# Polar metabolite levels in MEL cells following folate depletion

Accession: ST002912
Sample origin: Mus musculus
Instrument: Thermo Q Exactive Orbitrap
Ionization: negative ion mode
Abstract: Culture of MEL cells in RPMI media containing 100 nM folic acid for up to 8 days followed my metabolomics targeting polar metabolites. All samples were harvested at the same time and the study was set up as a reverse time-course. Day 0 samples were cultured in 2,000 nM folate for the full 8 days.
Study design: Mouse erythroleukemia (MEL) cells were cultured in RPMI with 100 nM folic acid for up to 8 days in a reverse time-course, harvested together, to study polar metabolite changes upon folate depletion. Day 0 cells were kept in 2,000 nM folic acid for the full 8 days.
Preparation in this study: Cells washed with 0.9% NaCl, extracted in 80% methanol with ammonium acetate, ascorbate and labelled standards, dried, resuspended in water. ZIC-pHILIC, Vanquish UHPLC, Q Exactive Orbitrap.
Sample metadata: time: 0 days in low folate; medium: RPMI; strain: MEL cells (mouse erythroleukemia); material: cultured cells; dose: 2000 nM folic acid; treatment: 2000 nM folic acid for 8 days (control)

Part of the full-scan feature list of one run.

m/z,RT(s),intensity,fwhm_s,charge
127.004,829,1.5e5,18,-
136.864,829,6.0e4,36,-
320.897,829,4.5e4,63,-
162.961,829,3.5e4,60,-
298.915,831,6.5e4,63,-
228.933,832,7.2e4,60,-
209.010,832,5.1e4,15,-
516.969,832,4.4e4,19,-
194.941,834,3.2e4,79,-
188.940,835,1.2e5,63,-
204.914,835,6.7e4,54,-
127.077,835,2.6e4,71,-
139.027,837,4.1e4,19,-
207.013,837,3.1e4,143,-
222.916,838,1.2e5,60,-
256.891,838,3.0e4,70,-
296.884,838,2.6e4,33,-
130.088,840,1.7e5,24,-
555.992,840,5.2e4,21,-
220.937,840,3.7e4,66,-
328.881,840,2.9e4,57,-
262.908,841,4.8e4,54,-
244.907,843,3.4e4,55,-
131.083,844,1.8e5,6,-
314.932,846,2.5e4,47,-
138.057,846,2.3e4,160,-
289.021,849,3.7e5,16,1
294.180,850,8.7e4,427,-
173.096,850,4.4e4,21,-
310.903,850,3.7e4,19,-
233.925,850,3.1e4,47,-
126.056,850,2.8e4,309,-
123.902,852,2.8e5,25,-
95.980,852,2.5e5,150,-
232.925,852,1.7e5,91,-
175.017,852,3.5e4,31,-
175.033,852,3.3e4,31,-
281.152,852,2.9e4,101,-
301.052,853,7.5e4,38,-
235.122,853,3.3e4,110,-
